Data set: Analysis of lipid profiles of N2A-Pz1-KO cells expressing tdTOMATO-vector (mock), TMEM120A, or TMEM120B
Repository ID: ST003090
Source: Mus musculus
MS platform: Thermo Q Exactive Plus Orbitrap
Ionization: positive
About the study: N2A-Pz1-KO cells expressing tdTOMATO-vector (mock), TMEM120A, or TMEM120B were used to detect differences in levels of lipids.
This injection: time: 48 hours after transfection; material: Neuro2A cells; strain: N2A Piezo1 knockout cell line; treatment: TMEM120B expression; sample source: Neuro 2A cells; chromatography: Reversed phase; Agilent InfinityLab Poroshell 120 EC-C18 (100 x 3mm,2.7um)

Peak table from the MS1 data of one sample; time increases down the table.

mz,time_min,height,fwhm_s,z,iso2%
725.6084,11.21,1.0e5,9,-,-
562.3496,11.21,9.3e4,13,-,-
622.5735,11.23,2.7e5,7,1,-
860.6654,11.23,2.3e5,11,1,18
329.3521,11.24,3.7e5,12,-,-
511.3584,11.25,1.0e5,12,-,-
427.3387,11.27,2.9e5,10,-,-
579.4206,11.27,2.8e5,17,-,-
510.3548,11.28,3.4e5,12,-,-
330.3555,11.28,8.2e4,14,-,-
616.3964,11.29,1.1e5,12,1,-
816.6394,11.32,2.9e5,11,-,-
580.3341,11.32,1.3e5,11,-,-
681.5993,11.32,8.5e4,4,-,-
351.3225,11.33,1.4e5,13,-,-
486.3700,11.33,8.2e4,7,-,-
353.2445,11.34,5.6e5,17,1,-
600.3991,11.34,1.9e5,16,1,-
972.4717,11.34,9.9e4,7,1,-
388.3778,11.35,4.9e5,12,1,-
405.3568,11.35,1.3e5,15,-,-
332.3153,11.35,9.9e4,9,-,-
334.3103,11.35,8.6e4,13,-,-
776.5793,11.36,1.5e5,13,1,-
483.3463,11.36,1.4e5,15,-,-
817.6429,11.36,1.4e5,10,-,-
414.3743,11.36,9.7e4,11,-,-
433.3514,11.36,9.6e4,11,-,-
902.3933,11.37,1.8e5,11,1,-
885.3665,11.37,1.6e5,12,1,-
772.5089,11.37,1.5e5,8,1,-
756.4775,11.37,1.2e5,9,1,-
376.3052,11.37,1.0e5,14,-,-
364.2863,11.37,9.9e4,7,-,-
383.3515,11.37,9.1e4,15,-,-
383.3624,11.38,3.9e5,9,-,-
458.3986,11.38,2.4e5,19,1,-
417.3358,11.38,1.1e5,23,-,-
907.3487,11.38,1.1e5,11,-,-
359.3306,11.38,1.0e5,6,-,-
449.3020,11.38,9.0e4,10,-,-
650.4381,11.38,8.4e4,11,-,-
372.2924,11.39,7.2e5,10,1,-
391.2982,11.39,6.2e5,8,1,-
734.4956,11.39,4.4e5,13,1,-
324.2892,11.39,3.4e5,15,1,-
401.3731,11.39,3.1e5,12,1,-
385.3465,11.39,2.4e5,9,-,-
450.3782,11.39,1.5e5,12,-,-
374.3622,11.39,1.3e5,12,-,-
591.1859,11.39,1.2e5,11,1,-
304.2606,11.39,1.1e5,14,-,-
372.3466,11.39,1.0e5,12,-,-
435.3054,11.39,8.1e4,9,-,-
710.5321,11.40,6.1e5,10,1,11
560.3940,11.40,2.0e5,10,1,-
432.3677,11.40,1.9e5,13,-,-
774.5632,11.40,1.6e5,10,1,-
431.3471,11.40,8.0e4,10,-,-
732.5142,11.40,3.3e5,10,1,-
320.2918,11.40,1.5e5,8,-,-
565.3492,11.40,1.2e5,9,-,-
384.3658,11.40,8.6e4,10,-,-
478.1773,11.40,8.3e4,11,-,-
678.5058,11.41,4.1e5,9,1,11
375.1561,11.41,3.3e5,21,-,-
772.6132,11.41,3.2e5,11,1,11
367.3087,11.41,1.5e5,11,-,-
302.2143,11.41,1.2e5,11,-,-
437.3230,11.41,1.1e5,13,-,-
430.3502,11.41,8.4e4,8,-,-
356.3711,11.41,8.2e4,12,-,-
390.3019,11.42,1.5e5,9,-,-
381.2765,11.42,1.0e5,13,-,-
423.3550,11.42,1.0e5,9,-,-
764.5427,11.42,9.1e4,11,-,-
402.3380,11.43,6.6e5,8,1,-
337.2707,11.43,3.8e5,11,-,-
337.1041,11.43,2.0e5,22,1,-
335.2551,11.43,1.2e5,10,-,-
430.3694,11.43,1.0e5,11,-,-
301.2109,11.44,7.0e5,11,-,-
841.5062,11.44,5.1e5,10,1,13
365.1354,11.44,2.4e5,23,1,-
524.3940,11.44,1.3e5,10,-,-
367.3353,11.44,1.3e5,10,-,-
406.2969,11.44,1.1e5,9,-,-
380.3153,11.44,9.3e4,10,-,-
464.3340,11.44,8.7e4,8,1,-
558.3524,11.45,8.1e5,17,1,-
407.2933,11.45,4.5e5,9,1,-
404.3728,11.45,2.2e5,13,1,-
383.3301,11.45,2.1e5,11,-,-
487.3750,11.45,1.8e5,10,-,-
442.3520,11.45,1.7e5,11,1,-
863.4881,11.45,1.4e5,11,1,-
482.4197,11.45,1.1e5,9,-,-
775.5280,11.45,8.1e4,8,-,-
720.5165,11.46,3.8e5,10,-,-
383.2128,11.46,1.1e5,13,1,-
338.2740,11.46,8.8e4,9,-,-
488.3939,11.46,1.1e5,15,1,-
446.3464,11.46,9.2e4,12,-,-
342.3079,11.47,1.8e5,11,-,-
604.4328,11.47,1.8e5,12,1,-
774.5247,11.47,1.5e5,9,-,-
459.3251,11.47,1.0e5,14,-,-
383.3036,11.47,8.2e4,10,-,-
355.3678,11.48,3.1e5,13,-,-
392.3727,11.48,1.5e5,12,-,-
355.2838,11.48,1.3e5,11,-,-
728.5872,11.49,3.5e5,11,1,-
365.3128,11.49,2.4e5,12,-,-
510.4511,11.49,8.2e4,10,-,-
311.3053,11.50,6.0e5,12,1,-
460.3626,11.50,5.3e5,12,1,-
516.4254,11.50,1.3e5,15,1,-
766.4854,11.50,1.2e5,14,-,-
477.3932,11.50,8.8e4,11,1,-
554.4043,11.50,8.6e4,9,-,-
749.5509,11.50,8.2e4,11,1,-
677.8949,11.51,1.5e5,11,2,-
736.5478,11.52,1.8e5,17,-,-
502.4096,11.53,4.0e5,13,1,-
362.2895,11.53,2.7e5,11,1,-
425.3043,11.53,2.3e5,11,1,-
758.5297,11.53,8.5e4,17,-,-
401.3409,11.54,6.9e5,11,1,-
379.3289,11.54,3.0e5,10,1,-
329.2445,11.54,2.9e5,18,-,-
748.5481,11.55,1.7e5,15,-,-
704.5214,11.55,1.2e5,18,1,-
351.2263,11.55,1.1e5,9,-,-
381.3468,11.55,1.1e5,10,-,-
584.3680,11.55,1.0e5,18,1,-
562.3860,11.56,5.3e5,21,1,7
538.4225,11.56,2.8e5,11,1,-
684.5610,11.57,3.9e5,12,1,11
342.3361,11.58,1.7e5,14,1,-
464.4093,11.58,1.1e5,11,1,-
800.5401,11.58,1.0e5,9,-,-
951.6374,11.58,8.5e4,9,-,-
778.5582,11.59,1.8e5,22,1,-
335.3026,11.59,1.6e5,9,-,-
403.3607,11.59,1.3e5,12,-,-
367.3201,11.59,1.1e5,15,-,-
351.2864,11.60,4.2e5,10,1,-
407.3125,11.60,3.9e5,14,-,-
353.3020,11.60,3.7e5,12,-,-
746.5318,11.60,2.3e5,13,1,-
374.3048,11.60,1.8e5,10,1,-
950.6339,11.60,1.3e5,9,-,-
311.2939,11.61,5.8e5,11,1,-
313.3207,11.61,5.2e5,10,1,-
331.3201,11.61,3.3e5,12,-,-
348.3466,11.61,2.8e5,11,1,-
402.3571,11.62,5.3e5,18,-,-
466.4248,11.62,3.1e5,10,1,-
393.3444,11.62,2.1e5,10,1,-
520.4332,11.62,1.4e5,10,1,-
363.2863,11.62,1.4e5,12,-,-
385.3306,11.63,3.0e5,13,-,-
356.2789,11.63,2.5e5,10,1,-
334.2736,11.63,1.5e5,9,-,-
408.3162,11.63,1.1e5,12,-,-
378.3360,11.63,7.9e4,9,-,-
355.2989,11.64,1.7e5,13,-,-
409.2295,11.64,1.2e5,15,-,-
511.3575,11.64,1.1e5,11,-,-
354.3053,11.64,8.5e4,9,-,-
397.3416,11.64,8.3e4,10,-,-
476.3939,11.65,1.0e5,10,-,-
472.4830,11.65,1.0e5,13,-,-
381.3832,11.65,9.4e4,11,-,-
489.5135,11.65,8.9e4,13,-,-
776.2956,11.66,6.3e5,19,-,-
462.3951,11.66,5.2e5,8,1,-
490.4265,11.66,2.5e5,9,1,-
466.3543,11.66,2.0e5,11,-,-
358.3073,11.66,1.9e5,11,-,-
458.4673,11.66,1.7e5,13,1,-
337.3287,11.66,1.7e5,12,-,-
300.2892,11.66,1.4e5,9,-,-
414.3572,11.66,8.5e4,13,-,-
534.4875,11.66,8.1e4,10,1,-
640.5348,11.66,4.6e5,11,1,8
821.3534,11.66,1.2e5,13,-,-
480.4057,11.66,1.1e5,9,1,-
506.4772,11.67,5.0e5,10,1,-
461.3986,11.67,1.7e5,13,1,88
457.3281,11.67,1.6e5,12,1,-
427.3583,11.67,8.6e4,9,-,-
521.4963,11.67,8.3e4,11,-,-
523.3576,11.67,8.1e4,10,-,-
336.3254,11.68,7.4e5,12,-,-
798.2775,11.68,2.5e5,20,1,-
450.4143,11.68,2.3e5,11,-,-
494.3597,11.68,1.3e5,11,-,-
492.4613,11.68,1.3e5,10,-,-
777.2989,11.69,2.2e5,17,1,-
